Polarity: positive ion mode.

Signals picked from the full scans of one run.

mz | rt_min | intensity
125.070 | 0.55 | 3.4e3
191.983 | 0.55 | 2.7e3
293.071 | 0.55 | 2.7e3
146.996 | 0.55 | 2.6e3
170.012 | 0.56 | 2.1e4
152.003 | 0.56 | 1.8e4
154.990 | 0.56 | 8.8e3
206.033 | 0.56 | 8.3e3
154.035 | 0.56 | 5.6e3
173.011 | 0.56 | 5.0e3
459.014 | 0.56 | 3.8e3
353.011 | 0.56 | 3.3e3
297.014 | 0.56 | 3.1e3
267.979 | 0.56 | 2.8e3
315.020 | 0.56 | 2.5e3
346.997 | 0.56 | 1.7e4
277.032 | 0.56 | 1.3e4
234.028 | 0.56 | 1.1e4
393.002 | 0.56 | 6.9e3
365.007 | 0.56 | 4.7e3
229.046 | 0.56 | 3.8e3
231.082 | 0.56 | 3.4e3
354.942 | 0.56 | 3.2e3
252.988 | 0.56 | 2.5e3
167.510 | 0.57 | 5.3e3
377.026 | 0.57 | 4.6e3
158.505 | 0.57 | 4.3e3
302.970 | 0.57 | 9.2e3
96.045 | 0.57 | 6.1e3
249.046 | 0.58 | 3.9e3
324.048 | 0.59 | 9.3e3
313.052 | 0.59 | 4.8e3
283.034 | 0.59 | 4.1e3
439.006 | 0.59 | 4.0e3
135.028 | 0.59 | 2.7e3
256.990 | 0.59 | 3.0e3
322.046 | 0.59 | 2.7e3
446.946 | 0.59 | 2.5e3
300.009 | 0.60 | 1.3e4
295.063 | 0.60 | 1.2e4
156.020 | 0.60 | 9.8e3
401.064 | 0.60 | 5.6e3
208.974 | 0.60 | 3.8e3
436.049 | 0.60 | 3.5e3
165.025 | 0.60 | 3.4e3
290.977 | 0.60 | 3.2e3
280.037 | 0.60 | 2.5e3
205.021 | 0.60 | 1.9e4
374.026 | 0.60 | 1.9e4
409.002 | 0.60 | 1.9e4
137.900 | 0.60 | 1.8e4
311.030 | 0.60 | 1.8e4
117.519 | 0.60 | 1.0e4
239.009 | 0.60 | 7.5e3
120.020 | 0.60 | 6.8e3
288.028 | 0.60 | 6.5e3
341.059 | 0.60 | 4.7e3
126.524 | 0.60 | 4.5e3
292.001 | 0.60 | 4.5e3
108.513 | 0.60 | 4.2e3
327.001 | 0.60 | 4.1e3
94.040 | 0.60 | 4.0e3
207.023 | 0.60 | 3.5e3
375.024 | 0.60 | 3.1e3
255.997 | 0.60 | 2.8e3
316.012 | 0.60 | 2.8e3
177.028 | 0.60 | 2.5e3
272.967 | 0.61 | 2.1e4
237.989 | 0.61 | 1.8e4
216.017 | 0.61 | 5.0e3
139.988 | 0.61 | 3.6e3
394.982 | 0.61 | 3.4e3
208.978 | 0.61 | 3.2e3
481.017 | 0.61 | 2.8e3
499.027 | 0.61 | 8.6e3
223.005 | 0.62 | 4.0e3
213.014 | 0.63 | 5.5e3
362.992 | 0.63 | 3.4e3
390.984 | 0.63 | 2.8e3
347.024 | 0.63 | 8.4e3
404.015 | 0.63 | 7.7e3
422.026 | 0.63 | 7.7e3
258.946 | 0.63 | 6.3e3
317.981 | 0.63 | 3.8e3
218.980 | 0.64 | 3.4e3
257.979 | 0.64 | 3.2e3
112.007 | 0.64 | 2.8e3
229.155 | 0.64 | 1.1e4
277.032 | 0.64 | 4.5e3
193.932 | 0.64 | 2.9e3
110.009 | 0.65 | 1.2e4
236.073 | 0.65 | 9.5e3
142.975 | 0.65 | 4.9e3
169.048 | 0.65 | 2.9e3
282.119 | 0.67 | 1.5e4
405.208 | 0.67 | 5.8e3
150.077 | 0.67 | 5.2e3
136.014 | 0.68 | 2.1e4
227.032 | 0.68 | 8.4e3
247.044 | 0.68 | 5.1e3
158.153 | 0.68 | 3.8e3
366.033 | 0.68 | 3.1e3
110.035 | 0.68 | 1.3e4
232.013 | 0.68 | 8.7e3
223.032 | 0.68 | 7.6e3
320.029 | 0.68 | 5.8e3
296.030 | 0.68 | 5.3e3
288.962 | 0.68 | 5.0e3
84.044 | 0.68 | 4.7e3
278.020 | 0.68 | 4.0e3
229.976 | 0.68 | 3.8e3
125.516 | 0.68 | 3.7e3
209.023 | 0.68 | 3.5e3
366.038 | 0.68 | 3.3e3
273.041 | 0.69 | 1.2e4
250.025 | 0.69 | 6.8e3
255.003 | 0.69 | 6.6e3
167.996 | 0.69 | 5.1e3
370.051 | 0.69 | 3.6e3
297.037 | 0.69 | 3.4e3
325.005 | 0.69 | 3.3e3
202.517 | 0.69 | 3.3e3
198.024 | 0.69 | 2.7e3
290.028 | 0.69 | 2.7e3
241.156 | 0.70 | 9.1e3
320.944 | 0.70 | 3.5e3
139.987 | 0.70 | 3.6e3
165.048 | 0.70 | 3.3e3
229.034 | 0.71 | 2.9e3
139.988 | 0.72 | 4.2e3
227.066 | 0.73 | 3.8e3
422.025 | 0.73 | 3.1e3
357.074 | 0.73 | 2.7e3
128.951 | 0.73 | 1.6e4
182.985 | 0.74 | 2.8e3
220.023 | 0.75 | 6.7e3
162.008 | 0.75 | 4.8e3
173.000 | 0.75 | 3.9e3
156.041 | 0.76 | 3.3e3
203.034 | 0.76 | 1.4e4
204.045 | 0.76 | 2.6e3
257.979 | 0.77 | 6.8e3
239.966 | 0.78 | 2.9e3
257.975 | 0.78 | 6.4e3
206.048 | 0.78 | 4.5e3
216.086 | 0.78 | 2.6e3
255.003 | 0.79 | 4.3e3
151.035 | 0.79 | 2.8e3
357.080 | 0.79 | 2.7e3
249.055 | 0.79 | 6.1e3
247.044 | 0.80 | 2.5e3
258.130 | 0.81 | 4.5e3
222.516 | 0.81 | 2.6e3
430.991 | 0.81 | 2.8e3
216.083 | 0.81 | 2.6e3
309.998 | 0.81 | 2.5e3
181.025 | 0.82 | 8.8e3
364.063 | 0.82 | 7.6e3
213.510 | 0.82 | 4.0e3
180.540 | 0.82 | 6.4e3
402.010 | 0.82 | 3.1e3
323.545 | 0.82 | 2.9e3
386.045 | 0.82 | 2.7e3
203.007 | 0.83 | 1.2e4
380.997 | 0.83 | 8.7e3
412.980 | 0.83 | 7.3e3
192.007 | 0.83 | 6.4e3
196.987 | 0.83 | 5.7e3
397.004 | 0.83 | 4.5e3
245.083 | 0.83 | 3.3e3
171.534 | 0.83 | 2.1e4
313.051 | 0.83 | 1.9e4
264.051 | 0.83 | 1.2e4
347.038 | 0.83 | 1.1e4
388.068 | 0.83 | 6.7e3
590.088 | 0.83 | 3.5e3
625.060 | 0.83 | 2.5e3
162.529 | 0.84 | 1.2e4
346.019 | 0.84 | 1.1e4
405.058 | 0.84 | 9.2e3
573.098 | 0.84 | 7.0e3
251.084 | 0.84 | 6.9e3
388.064 | 0.84 | 6.8e3
345.001 | 0.84 | 3.8e3
283.024 | 0.84 | 9.0e3
210.019 | 0.84 | 7.3e3
527.093 | 0.84 | 3.0e3
216.086 | 0.84 | 2.5e3
399.003 | 0.85 | 3.6e3
373.562 | 0.85 | 3.1e3
281.044 | 0.85 | 2.5e3
464.099 | 0.86 | 8.4e3
301.076 | 0.86 | 3.2e3
91.054 | 0.86 | 1.3e4
204.062 | 0.86 | 5.7e3
317.997 | 0.86 | 5.4e3
121.064 | 0.86 | 4.1e3
236.992 | 0.86 | 2.7e3
95.049 | 0.87 | 1.8e4
401.099 | 0.87 | 4.3e3
349.986 | 0.87 | 4.1e3
357.080 | 0.87 | 2.6e3
367.997 | 0.87 | 2.5e3
220.026 | 0.88 | 7.9e3
324.077 | 0.89 | 2.5e3
247.048 | 0.90 | 5.8e3
331.994 | 0.90 | 3.4e3
344.058 | 0.90 | 3.1e3
204.980 | 0.90 | 2.6e3
173.028 | 0.91 | 8.0e3
202.038 | 0.91 | 7.3e3
240.975 | 0.91 | 4.6e3
322.075 | 0.91 | 3.8e3
256.980 | 0.91 | 2.6e3
331.002 | 0.92 | 4.7e3
258.979 | 0.92 | 2.9e3
205.996 | 0.92 | 2.8e3
132.102 | 0.92 | 1.3e4
272.960 | 0.92 | 8.7e3
216.053 | 0.93 | 1.5e4
86.096 | 0.93 | 1.2e4
275.094 | 0.93 | 2.9e3
279.092 | 0.93 | 6.4e3
257.975 | 0.95 | 8.4e3
211.058 | 0.95 | 2.5e3
241.153 | 0.96 | 3.7e3
236.992 | 0.96 | 3.3e3
255.003 | 0.96 | 4.1e3
325.921 | 0.96 | 2.6e3
220.023 | 0.97 | 9.3e3
232.927 | 0.97 | 5.5e3
231.904 | 0.97 | 3.0e3
357.076 | 0.97 | 2.9e3
176.038 | 0.97 | 1.2e4
239.969 | 0.97 | 3.2e3
250.080 | 0.97 | 2.9e3
165.047 | 0.98 | 4.8e3
231.907 | 0.98 | 2.9e3
272.933 | 0.98 | 2.8e3
386.134 | 0.99 | 2.7e3
318.020 | 0.99 | 3.7e3
347.150 | 1.00 | 7.7e3
229.087 | 1.00 | 5.0e3
200.076 | 1.00 | 4.6e3
232.026 | 1.00 | 3.7e3
360.183 | 1.00 | 3.6e3
343.065 | 1.00 | 2.9e3
86.096 | 1.01 | 1.9e4
275.090 | 1.01 | 9.0e3
234.065 | 1.01 | 7.8e3
300.005 | 1.01 | 7.4e3
301.145 | 1.01 | 6.6e3
359.042 | 1.01 | 5.5e3
319.152 | 1.01 | 5.5e3
292.083 | 1.01 | 5.2e3
327.053 | 1.01 | 5.1e3
470.186 | 1.01 | 4.2e3
432.238 | 1.01 | 4.1e3
268.020 | 1.01 | 3.8e3
286.030 | 1.01 | 2.7e3
259.117 | 1.01 | 2.6e3
364.138 | 1.01 | 2.6e3
233.046 | 1.01 | 5.5e3
238.039 | 1.01 | 3.0e3
141.000 | 1.02 | 1.7e4
198.941 | 1.02 | 1.4e4
77.039 | 1.02 | 1.0e4
100.112 | 1.02 | 8.4e3
151.035 | 1.02 | 7.3e3
280.097 | 1.02 | 7.1e3
368.847 | 1.02 | 6.3e3
350.830 | 1.02 | 5.3e3
91.053 | 1.02 | 5.0e3
101.951 | 1.02 | 3.7e3
428.003 | 1.02 | 3.6e3
385.127 | 1.03 | 2.0e4
170.066 | 1.03 | 5.6e3
174.148 | 1.03 | 4.4e3
193.068 | 1.03 | 2.8e3
111.010 | 1.03 | 2.6e3
267.059 | 1.04 | 6.1e3
199.189 | 1.04 | 3.0e3
250.080 | 1.05 | 2.9e3
126.989 | 1.06 | 2.9e3
255.000 | 1.07 | 4.6e3
185.559 | 1.07 | 3.6e3
325.921 | 1.07 | 2.9e3
279.910 | 1.07 | 2.9e3
261.057 | 1.08 | 2.7e3
258.133 | 1.08 | 4.0e3
357.079 | 1.08 | 3.5e3
189.008 | 1.11 | 6.9e3
236.992 | 1.11 | 3.5e3
255.000 | 1.11 | 4.9e3
156.041 | 1.11 | 3.5e3
173.001 | 1.12 | 4.3e3
141.959 | 1.12 | 2.1e4
159.969 | 1.13 | 1.6e4
158.961 | 1.13 | 5.5e3
241.156 | 1.13 | 4.0e3
130.967 | 1.14 | 1.1e4
275.987 | 1.14 | 2.8e3
216.089 | 1.14 | 2.6e3
239.969 | 1.16 | 4.1e3
272.933 | 1.16 | 4.0e3
271.916 | 1.17 | 3.0e3
175.048 | 1.17 | 2.6e3
185.558 | 1.17 | 4.1e3
289.926 | 1.18 | 7.0e3
274.965 | 1.18 | 4.9e3
279.910 | 1.18 | 3.2e3
220.169 | 1.18 | 2.5e3
241.156 | 1.19 | 3.3e3
216.086 | 1.19 | 3.3e3
325.922 | 1.19 | 3.2e3
218.977 | 1.19 | 2.9e3
130.017 | 1.20 | 4.4e3
144.121 | 1.20 | 2.8e3
282.907 | 1.20 | 2.9e3
184.004 | 1.21 | 3.8e3
357.080 | 1.21 | 3.7e3
255.003 | 1.23 | 4.4e3
258.979 | 1.23 | 2.6e3
241.999 | 1.24 | 3.1e3
274.114 | 1.24 | 3.6e3
352.057 | 1.25 | 2.8e3
119.035 | 1.26 | 5.2e3
272.933 | 1.26 | 3.8e3
223.032 | 1.27 | 3.4e3
445.055 | 1.27 | 2.6e3
308.956 | 1.29 | 3.6e3
236.992 | 1.30 | 3.1e3
249.055 | 1.30 | 4.3e3
185.560 | 1.30 | 4.2e3
263.928 | 1.30 | 3.2e3
216.086 | 1.31 | 2.8e3
241.995 | 1.31 | 2.7e3
258.133 | 1.32 | 2.7e3
272.936 | 1.33 | 4.4e3
282.907 | 1.33 | 3.0e3
271.916 | 1.33 | 2.9e3
110.008 | 1.34 | 1.6e4
239.969 | 1.34 | 4.1e3
279.910 | 1.35 | 3.1e3
220.169 | 1.35 | 2.7e3
218.974 | 1.35 | 2.7e3
274.965 | 1.35 | 4.7e3
291.964 | 1.35 | 4.3e3
218.151 | 1.36 | 9.1e3
325.920 | 1.36 | 3.2e3
220.023 | 1.36 | 1.2e4
208.943 | 1.36 | 2.5e3
275.987 | 1.37 | 3.2e3
236.992 | 1.37 | 3.4e3
282.907 | 1.37 | 2.9e3
258.130 | 1.41 | 4.3e3
241.156 | 1.41 | 2.5e3
518.160 | 1.44 | 2.6e3
322.055 | 1.44 | 2.7e3
405.003 | 1.45 | 2.5e3
306.081 | 1.46 | 9.7e3
309.044 | 1.46 | 9.3e3
308.047 | 1.46 | 1.4e4
183.540 | 1.46 | 4.9e3
174.996 | 1.46 | 3.2e3
135.031 | 1.46 | 2.9e3
574.161 | 1.47 | 1.1e4
205.021 | 1.47 | 8.6e3
234.028 | 1.47 | 5.1e3
543.177 | 1.47 | 3.7e3
355.073 | 1.47 | 3.6e3
311.031 | 1.47 | 3.5e3
485.034 | 1.47 | 3.4e3
405.010 | 1.47 | 3.4e3
421.025 | 1.47 | 3.1e3
498.970 | 1.47 | 2.8e3
339.068 | 1.47 | 2.5e3
559.580 | 1.47 | 1.2e4
237.989 | 1.47 | 9.4e3
370.029 | 1.47 | 8.8e3
369.012 | 1.47 | 7.5e3
556.143 | 1.47 | 6.2e3
673.082 | 1.47 | 5.5e3
216.020 | 1.47 | 4.9e3
464.077 | 1.47 | 4.6e3
499.988 | 1.47 | 4.1e3
356.078 | 1.47 | 3.6e3
236.976 | 1.47 | 3.6e3
605.146 | 1.47 | 3.1e3
317.581 | 1.47 | 2.9e3
119.035 | 1.48 | 1.9e4
422.103 | 1.48 | 1.5e4
193.003 | 1.48 | 1.5e4
482.998 | 1.48 | 1.3e4
222.040 | 1.48 | 9.3e3
154.022 | 1.48 | 9.0e3
229.155 | 1.48 | 8.6e3
337.063 | 1.48 | 7.7e3
388.041 | 1.48 | 7.1e3
396.100 | 1.48 | 6.7e3
